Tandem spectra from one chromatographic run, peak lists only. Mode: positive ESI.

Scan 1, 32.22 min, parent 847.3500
- ABUNDANT [above 20% of base peak]: 647.3427, 361.2178, 828.5108
- LESS ABUNDANT [5-20%]: 645.4257, 829.4733, 785.4925, 648.3574, 783.2583, 784.3983, 269.2358
- LOW ABUNDANCE [below 5%]: 827.8826, 286.9853, 359.2537, 362.4020, 830.4866, 481.2251

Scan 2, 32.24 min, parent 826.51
- ABUNDANT [above 20% of base peak]: 794.4446, 795.4612
- LESS ABUNDANT [5-20%]: 625.4241, 528.3596
- LOW ABUNDANCE [below 5%]: 626.4506, 627.5202, 546.4152, 282.9957, 516.3320, 498.3167, 484.2754, 529.3655

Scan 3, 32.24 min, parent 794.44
- ABUNDANT [above 20% of base peak]: 528.4077, 484.2362, 546.3139, 466.2250, 547.4197, 529.3944
- LESS ABUNDANT [5-20%]: 485.3393, 467.2853, 249.0905
- LOW ABUNDANCE [below 5%]: 525.2963, 236.2585, 658.4422, 646.3317, 686.4061, 619.4435, 260.1209, 538.3483, 388.2570

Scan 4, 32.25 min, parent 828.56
- ABUNDANT [above 20% of base peak]: 795.5527, 796.5567, 794.5134, 797.5449
- LESS ABUNDANT [5-20%]: 627.4631, 628.4852
- LOW ABUNDANCE [below 5%]: 529.4278, 528.3903, 530.3727, 498.3626, 516.3378, 810.6261, 626.6484, 547.3740, 546.4648, 484.3029, 341.3679, 809.9319

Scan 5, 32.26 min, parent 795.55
- ABUNDANT [above 20% of base peak]: 484.2427, 529.3604, 485.2001, 547.3566, 528.3772, 466.2803, 530.4303, 548.4203, 546.3121, 467.3620
- LESS ABUNDANT [5-20%]: 486.3201
- LOW ABUNDANCE [below 5%]: 249.0252, 468.2240, 618.4053, 619.4897, 236.1573, 538.4464, 646.6942, 388.2847, 658.9178, 607.3343, 685.4666

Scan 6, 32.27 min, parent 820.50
- ABUNDANT [above 20% of base peak]: 803.3898, 802.7848, 543.4572
- LESS ABUNDANT [5-20%]: 621.4713, 571.3065, 801.4764, 757.4061, 804.3693, 759.3359, 635.3818, 788.5836, 800.5944, 397.0994, 301.0372, 287.0280, 619.3803, 353.0668, 265.1324, 309.0998, 257.1498, 572.4716
- LOW ABUNDANCE [below 5%]: 529.2220

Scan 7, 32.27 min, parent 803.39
- ABUNDANT [above 20% of base peak]: 543.4225, 635.2800, 309.0174
- LESS ABUNDANT [5-20%]: 301.1166, 759.4549, 766.6445, 784.5667, 485.0263, 539.2314, 397.2372, 313.1560, 257.2484, 265.1064, 267.0417, 715.1768, 542.5499, 285.2316, 276.2771, 241.1588, 583.2742, 577.5965, 223.1647

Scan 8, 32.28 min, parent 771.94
- ABUNDANT [above 20% of base peak]: 754.5126, 571.3950, 752.4512, 504.3883, 484.2223, 738.4453, 485.2138, 753.3718, 522.2836, 505.3811, 523.3373
- LESS ABUNDANT [5-20%]: 739.4573, 631.8660, 466.4831, 572.4582, 742.9630, 538.2558, 467.4711, 285.2826, 602.5286, 725.9606, 286.8489

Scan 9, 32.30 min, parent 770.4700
- ABUNDANT [above 20% of base peak]: 484.2357, 504.3278, 522.3421, 466.2719, 505.2955, 485.2712
- LESS ABUNDANT [5-20%]: 523.4929, 467.3130, 249.1239
- LOW ABUNDANCE [below 5%]: 538.3134, 632.4527, 236.1713

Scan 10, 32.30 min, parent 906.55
- ABUNDANT [above 20% of base peak]: 889.3044, 890.4216
- LESS ABUNDANT [5-20%]: 886.5798, 887.6014, 627.1978, 679.3499, 605.5203, 343.0540, 353.1252
- LOW ABUNDANCE [below 5%]: 309.1223, 845.4852, 628.3098, 397.1373, 265.1197, 299.1820, 441.2517, 529.1880, 801.4681, 485.2946, 629.2039, 603.4949, 607.4881

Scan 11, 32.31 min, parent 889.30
- ABUNDANT [above 20% of base peak]: 869.6714, 343.0871, 679.2208, 845.4247, 709.5902, 308.9751, 870.6804, 750.2922, 708.5731, 265.0928, 397.2030, 842.7545, 869.0317, 353.1137, 871.5601
- LESS ABUNDANT [5-20%]: 844.7232, 441.2838, 529.1524, 801.2724, 605.7264, 830.7658, 852.5693

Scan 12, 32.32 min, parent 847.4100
- ABUNDANT [above 20% of base peak]: 647.4302, 361.2244, 648.4826
- LESS ABUNDANT [5-20%]: 828.4070, 646.6644, 645.4427, 785.4365, 829.5030, 269.1605, 784.5383
- LOW ABUNDANCE [below 5%]: 362.2117, 831.4059, 359.2391, 830.7626, 745.5692, 481.2800, 707.3831

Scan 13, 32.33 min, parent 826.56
- ABUNDANT [above 20% of base peak]: 794.4765, 795.4614
- LESS ABUNDANT [5-20%]: 625.4171, 528.3463
- LOW ABUNDANCE [below 5%]: 626.4792, 627.4796, 546.3300, 498.3022, 516.3050

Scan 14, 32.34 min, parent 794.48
- ABUNDANT [above 20% of base peak]: 528.3790, 484.2791, 546.3655, 466.2288, 529.3722, 547.4825
- LESS ABUNDANT [5-20%]: 485.3885, 467.3238, 249.1530
- LOW ABUNDANCE [below 5%]: 618.3776, 388.0374, 606.3558, 538.3099, 658.2353

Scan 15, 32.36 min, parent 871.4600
- ABUNDANT [above 20% of base peak]: 671.4621, 672.4921, 385.2217
- LESS ABUNDANT [5-20%]: 808.4924, 807.5046, 669.4019, 809.4211, 670.5178, 852.4887
- LOW ABUNDANCE [below 5%]: 386.2325, 505.1275, 869.4987, 269.1450

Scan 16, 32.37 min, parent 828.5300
- ABUNDANT [above 20% of base peak]: 795.5020, 796.5005, 794.5048
- LESS ABUNDANT [5-20%]: 797.4671, 627.5124, 628.5276
- LOW ABUNDANCE [below 5%]: 529.3868, 528.4244, 546.3506, 498.2897, 516.2993, 547.3867, 810.6830, 530.3508, 626.5293, 517.3824

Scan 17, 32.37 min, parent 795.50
- ABUNDANT [above 20% of base peak]: 484.3204, 529.4009, 528.4112, 547.3556, 485.2824, 466.2774, 546.3145, 548.3879, 467.2999, 530.4648
- LESS ABUNDANT [5-20%]: 486.3922, 468.2011
- LOW ABUNDANCE [below 5%]: 236.2320, 687.4924, 538.3107, 619.2189, 249.1052, 631.4467, 250.1628, 618.2687, 659.4296, 566.4382

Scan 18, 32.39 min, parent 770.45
- ABUNDANT [above 20% of base peak]: 484.2830, 504.3571, 522.3552, 466.2913, 505.3720, 485.2944, 523.4273
- LESS ABUNDANT [5-20%]: 467.3683, 249.0655
- LOW ABUNDANCE [below 5%]: 236.1885, 538.2995

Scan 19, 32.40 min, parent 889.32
- ABUNDANT [above 20% of base peak]: 869.5726, 679.2602, 353.0329, 801.2579, 709.3286, 870.6661, 845.3571, 529.4121, 309.1348, 871.7086, 299.2297, 265.0517, 669.5449, 386.7833, 342.9080, 875.8664, 547.2472, 537.2691, 605.5154, 485.1888, 431.2260, 757.2288

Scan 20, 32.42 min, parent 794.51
- ABUNDANT [above 20% of base peak]: 528.3380, 484.2938, 546.3752, 466.2840, 529.3759, 485.3716
- LESS ABUNDANT [5-20%]: 547.5034, 467.2944, 249.1491
- LOW ABUNDANCE [below 5%]: 618.3143, 388.1949, 658.2409, 538.2717, 236.1516, 578.2936

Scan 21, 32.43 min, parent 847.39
- ABUNDANT [above 20% of base peak]: 647.4291, 361.2617, 645.4457
- LESS ABUNDANT [5-20%]: 646.5967, 785.4828, 828.3752, 648.4974, 784.4485, 783.3141, 269.1974
- LOW ABUNDANCE [below 5%]: 829.4498, 359.2764

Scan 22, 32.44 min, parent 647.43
- ABUNDANT [above 20% of base peak]: 361.2639, 269.1211
- LESS ABUNDANT [5-20%]: 203.1203, 199.1535, 185.1561
- LOW ABUNDANCE [below 5%]: 187.1597, 287.1437, 227.1841, 359.2689, 201.1950, 213.0342, 360.1144, 362.3273, 343.2423, 387.4139, 325.1863, 215.2504, 243.0662, 197.0103, 271.0832, 241.0231, 267.1060

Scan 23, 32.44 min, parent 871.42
- ABUNDANT [above 20% of base peak]: 671.4568, 672.4593, 385.2590
- LESS ABUNDANT [5-20%]: 807.3400, 670.8455, 808.3697, 809.3895, 669.5278, 852.2961
- LOW ABUNDANCE [below 5%]: 386.2745, 853.3464, 869.7650, 269.1329

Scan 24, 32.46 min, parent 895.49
- ABUNDANT [above 20% of base peak]: 695.4286, 696.3895
- LESS ABUNDANT [5-20%]: 876.4203, 832.3708, 831.4348, 833.4653
- LOW ABUNDANCE [below 5%]: 877.4804, 385.2914, 875.7335, 505.2803

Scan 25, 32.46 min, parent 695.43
- ABUNDANT [above 20% of base peak]: 385.3011
- LESS ABUNDANT [5-20%]: 220.9705, 367.2945, 197.1123, 239.1902, 199.1040, 213.1727, 293.1015, 225.0201, 219.2297, 265.1640, 584.7996, 210.9934, 253.1500, 209.0346, 233.0854, 222.1277, 251.2607, 297.1712, 215.1448, 481.3978, 365.3670

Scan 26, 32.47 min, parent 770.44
- ABUNDANT [above 20% of base peak]: 484.2676, 504.3785, 522.3692, 466.2822
- LESS ABUNDANT [5-20%]: 505.3665, 523.4162, 485.2708, 467.3545
- LOW ABUNDANCE [below 5%]: 249.1069, 236.1685

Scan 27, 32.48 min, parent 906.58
- ABUNDANT [above 20% of base peak]: 889.3578, 890.3578
- LESS ABUNDANT [5-20%]: 343.1251, 888.7167, 679.2872, 299.1807, 886.5516, 353.1283, 309.0869
- LOW ABUNDANCE [below 5%]: 845.3549, 801.3074, 397.1606, 887.5447, 605.6479, 265.1200, 485.1599, 573.1924, 606.9333, 441.2470, 627.2815, 871.2075, 529.2230

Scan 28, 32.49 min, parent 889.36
- ABUNDANT [above 20% of base peak]: 343.0267, 870.6227, 869.5082, 441.1835, 679.2582, 801.4198, 353.1676, 669.3264, 845.3344, 397.0446, 308.8734, 591.2540, 562.6974, 709.5099, 827.3041, 426.4316, 573.2437
- LESS ABUNDANT [5-20%]: 299.1863, 757.5123, 581.3891, 485.0052, 531.5451

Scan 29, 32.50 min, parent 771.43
- ABUNDANT [above 20% of base peak]: 484.3214, 505.3592, 485.2761, 523.3526, 504.3785, 522.3259, 466.2599, 467.2685
- LESS ABUNDANT [5-20%]: 524.4557, 506.4263, 486.3140, 249.1009
- LOW ABUNDANCE [below 5%]: 468.3517, 236.0552, 401.1292, 538.2250

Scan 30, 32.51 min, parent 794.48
- ABUNDANT [above 20% of base peak]: 484.3488, 528.3478, 546.3313, 466.2440, 529.4335, 547.3618, 485.3821
- LESS ABUNDANT [5-20%]: 467.3142, 249.0789, 618.3224
- LOW ABUNDANCE [below 5%]: 236.1719, 658.4052, 425.2509, 538.2150, 332.2304, 525.2349

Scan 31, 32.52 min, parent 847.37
- ABUNDANT [above 20% of base peak]: 647.3649, 361.1796
- LESS ABUNDANT [5-20%]: 645.4111, 648.5215, 785.3878, 269.2632
- LOW ABUNDANCE [below 5%]: 783.5131, 828.5171, 784.4259, 362.2274, 359.2247, 481.3306

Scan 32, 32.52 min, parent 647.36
- ABUNDANT [above 20% of base peak]: 361.2224, 269.1972
- LESS ABUNDANT [5-20%]: 203.1789, 360.3442, 359.4119
- LOW ABUNDANCE [below 5%]: 213.2188, 184.9715, 241.1005, 199.2085, 386.3490, 187.1712, 201.1213, 181.1218, 337.1161, 227.1908, 415.2067, 271.2473, 307.3099, 555.3874

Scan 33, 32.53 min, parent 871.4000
- ABUNDANT [above 20% of base peak]: 671.3693, 807.4597, 385.2208
- LESS ABUNDANT [5-20%]: 808.4670, 672.3862, 809.5311, 669.4337
- LOW ABUNDANCE [below 5%]: 852.1443, 505.2314, 269.1606

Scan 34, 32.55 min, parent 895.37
- ABUNDANT [above 20% of base peak]: 695.4290, 696.4694
- LESS ABUNDANT [5-20%]: 831.3986, 832.4686, 876.3869, 833.5184
- LOW ABUNDANCE [below 5%]: 877.3654, 505.1988, 385.2462

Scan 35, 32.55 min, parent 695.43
- ABUNDANT [above 20% of base peak]: 385.2794, 223.1680
- LESS ABUNDANT [5-20%]: 197.1029, 367.2946, 201.1377, 199.1762, 211.0977, 235.1473, 386.2216, 209.1491, 191.1935, 213.1115, 247.0179, 207.0430, 293.2181, 193.1069, 221.0829, 214.8239, 251.1127, 267.1771, 231.2736, 239.1598

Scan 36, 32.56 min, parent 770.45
- ABUNDANT [above 20% of base peak]: 484.2517, 504.3094, 522.3685, 466.2616, 485.2592, 505.3937
- LESS ABUNDANT [5-20%]: 523.4863, 467.2213
- LOW ABUNDANCE [below 5%]: 249.1201, 236.0923, 401.2698, 538.4501, 502.4467, 521.3779

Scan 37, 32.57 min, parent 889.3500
- ABUNDANT [above 20% of base peak]: 343.2476, 845.5032, 679.1511, 264.9633, 299.0855, 669.3174, 573.3452, 309.1569, 581.3290, 353.2838, 441.3157, 397.3973, 449.4963, 869.6212, 518.9798
- LESS ABUNDANT [5-20%]: 625.2946, 870.6523, 529.2976, 801.4655, 563.2740, 635.5107, 537.3438

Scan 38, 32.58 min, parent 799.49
- ABUNDANT [above 20% of base peak]: 599.4191, 768.4645, 313.1914
- LESS ABUNDANT [5-20%]: 598.4360, 597.4367
- LOW ABUNDANCE [below 5%]: 502.4510, 520.4092, 600.5162, 282.9813, 433.3628, 762.8268, 314.2711, 516.4217

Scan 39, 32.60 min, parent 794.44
- ABUNDANT [above 20% of base peak]: 528.3535, 484.2977, 546.3322, 466.2700, 529.4298, 547.3742
- LESS ABUNDANT [5-20%]: 485.2825, 467.4015, 249.2240, 538.2573
- LOW ABUNDANCE [below 5%]: 618.4022, 525.3757, 236.0521, 646.3375, 686.3781

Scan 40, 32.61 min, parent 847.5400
- ABUNDANT [above 20% of base peak]: 647.3668, 648.5147, 361.2322
- LESS ABUNDANT [5-20%]: 269.1955, 785.4378
- LOW ABUNDANCE [below 5%]: 362.3432, 784.3846, 828.4985, 745.5087, 481.2602

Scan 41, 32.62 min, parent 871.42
- ABUNDANT [above 20% of base peak]: 671.3743, 385.2737
- LESS ABUNDANT [5-20%]: 807.3426, 808.4608, 672.5095, 669.4301, 809.4541
- LOW ABUNDANCE [below 5%]: 269.2318, 852.3229, 505.1631, 386.3291

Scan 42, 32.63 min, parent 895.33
- ABUNDANT [above 20% of base peak]: 695.4278, 831.3993, 696.4322
- LESS ABUNDANT [5-20%]: 832.3909, 876.3901, 833.4759
- LOW ABUNDANCE [below 5%]: 385.2564, 505.3260

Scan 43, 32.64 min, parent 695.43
- ABUNDANT [above 20% of base peak]: 385.3229, 223.0340, 211.1249, 293.2413, 221.0941, 225.1526, 227.1652, 213.2451, 207.2207, 199.1431, 367.3748, 235.2173
- LESS ABUNDANT [5-20%]: 209.0495, 201.0967, 257.0601, 331.1820, 251.0926, 291.2540, 193.1287, 249.1527, 236.9984, 197.0576

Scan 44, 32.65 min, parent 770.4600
- ABUNDANT [above 20% of base peak]: 484.2498, 504.3579, 522.3042, 466.2798, 485.3708, 505.3856, 523.3878
- LESS ABUNDANT [5-20%]: 467.3602, 249.0865
- LOW ABUNDANCE [below 5%]: 236.1134, 538.2776, 620.2778, 401.2350

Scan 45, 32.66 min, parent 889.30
- ABUNDANT [above 20% of base peak]: 343.0669, 299.2173, 845.2641, 441.2364, 679.3782, 801.4869, 309.1455, 869.7690, 265.2055, 397.0768, 713.5624, 353.2303, 484.9097, 355.1155, 661.3484, 821.6240, 547.2021, 635.4095, 563.1334
- LESS ABUNDANT [5-20%]: 386.3334, 870.6789, 669.4659

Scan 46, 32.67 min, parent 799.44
- ABUNDANT [above 20% of base peak]: 599.4689, 768.4324, 313.2385, 598.6161
- LESS ABUNDANT [5-20%]: 600.4362, 502.4016
- LOW ABUNDANCE [below 5%]: 597.4022, 516.3498, 433.2051, 520.4924, 314.2377, 736.5109, 269.1185

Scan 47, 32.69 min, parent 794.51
- ABUNDANT [above 20% of base peak]: 528.3428, 484.2592, 546.3472, 466.2582, 529.4659, 547.3799, 485.3538
- LESS ABUNDANT [5-20%]: 467.3359, 249.1476
- LOW ABUNDANCE [below 5%]: 236.0898, 388.3094, 618.4807, 538.3667, 525.4290, 425.2743, 725.5490

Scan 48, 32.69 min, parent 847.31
- ABUNDANT [above 20% of base peak]: 647.4474, 361.2990
- LESS ABUNDANT [5-20%]: 645.4041, 646.5808, 785.4885, 783.3704, 269.2394, 784.3799
- LOW ABUNDANCE [below 5%]: 648.4073, 359.2676, 828.3598

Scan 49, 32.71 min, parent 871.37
- ABUNDANT [above 20% of base peak]: 671.3964, 807.3801
- LESS ABUNDANT [5-20%]: 385.2845, 672.4083, 808.3961, 809.4715, 669.4540

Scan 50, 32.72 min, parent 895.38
- ABUNDANT [above 20% of base peak]: 695.4690, 696.5280
- LESS ABUNDANT [5-20%]: 831.4030, 832.3698, 876.3220, 833.4318
- LOW ABUNDANCE [below 5%]: 505.1939, 385.3499, 877.4235

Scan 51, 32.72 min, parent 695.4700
- ABUNDANT [above 20% of base peak]: 385.1998, 209.1306, 222.9924, 213.0904, 367.2660, 225.0928, 211.1387, 251.2349, 197.1250
- LESS ABUNDANT [5-20%]: 293.2711, 219.1548, 267.1900, 195.0591, 257.1937, 199.2013, 221.0070, 533.2559, 291.3449, 215.1680, 253.0682, 239.2942, 279.1241

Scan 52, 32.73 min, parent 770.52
- ABUNDANT [above 20% of base peak]: 484.2356, 504.3582, 522.3731, 466.2693, 485.2574, 523.4757
- LESS ABUNDANT [5-20%]: 505.3021, 467.2755, 503.3131, 249.1397
- LOW ABUNDANCE [below 5%]: 521.3203, 236.1014, 520.4213, 502.3950, 538.3963

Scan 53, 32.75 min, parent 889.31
- ABUNDANT [above 20% of base peak]: 343.0505, 869.6962, 309.1431, 441.1954, 845.4277, 299.2159, 679.3784, 871.0430
- LESS ABUNDANT [5-20%]: 397.2017, 581.4319, 635.2079, 264.7934, 573.1057, 311.3404, 485.2255, 327.0934, 266.9804, 617.2377, 353.3273, 493.2407, 459.1973, 668.5488

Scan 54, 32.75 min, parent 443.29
- ABUNDANT [above 20% of base peak]: 399.1791, 400.1763
- LESS ABUNDANT [5-20%]: 413.1252
- LOW ABUNDANCE [below 5%]: 415.2271, 414.1333, 356.8153, 416.2360

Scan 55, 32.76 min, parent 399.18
- ABUNDANT [above 20% of base peak]: 355.0637, 356.1383
- LESS ABUNDANT [5-20%]: 371.1936, 369.1430, 263.1723
- LOW ABUNDANCE [below 5%]: 372.3202, 370.1674, 384.0698, 383.1140, 357.9507, 392.8589

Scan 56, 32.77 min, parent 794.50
- ABUNDANT [above 20% of base peak]: 528.3411, 484.2370, 546.3555, 466.2479, 529.4398, 547.3660, 485.2275
- LESS ABUNDANT [5-20%]: 467.3239, 249.1289
- LOW ABUNDANCE [below 5%]: 538.3594, 425.2245, 236.0680, 618.3831, 658.5228, 686.5502, 619.3812, 716.6233, 607.4550

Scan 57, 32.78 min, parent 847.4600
- ABUNDANT [above 20% of base peak]: 647.4614, 361.2661
- LESS ABUNDANT [5-20%]: 648.4855, 646.5446, 645.3950, 785.5809, 784.5209
- LOW ABUNDANCE [below 5%]: 269.2606, 362.3828, 481.2619

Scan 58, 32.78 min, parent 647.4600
- ABUNDANT [above 20% of base peak]: 361.2474, 269.0658
- LESS ABUNDANT [5-20%]: 203.1160, 362.3342, 199.0646
- LOW ABUNDANCE [below 5%]: 241.2214, 359.3127, 184.9884, 271.2081, 213.1338, 215.2149, 287.3427, 187.1178, 363.2703, 200.9973, 343.3243, 237.1350, 415.3184, 227.0954, 360.1409, 273.0707

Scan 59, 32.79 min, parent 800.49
- ABUNDANT [above 20% of base peak]: 599.4325, 768.4683, 769.4526, 600.4525, 313.2300
- LESS ABUNDANT [5-20%]: 601.4695, 314.2473
- LOW ABUNDANCE [below 5%]: 502.3145, 516.3107, 433.2681, 520.3156, 269.2215

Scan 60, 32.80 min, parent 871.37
- ABUNDANT [above 20% of base peak]: 671.4044, 385.2107, 807.4249
- LESS ABUNDANT [5-20%]: 808.4272, 672.5559, 669.4401, 809.4605
- LOW ABUNDANCE [below 5%]: 386.3110

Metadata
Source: Ostreococcus marinus
Acquired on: LTQ XL
Preparation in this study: Total lipid extracts of phytoplankton cultures analysed by LC-MS on an LTQ XL in positive ion mode.
Sample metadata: extract: total lipid extract; method: LTQ XL, positive mode
Title: Eukaryotic marine phytoplankton cultures total lipid extracts positive mode
Accession: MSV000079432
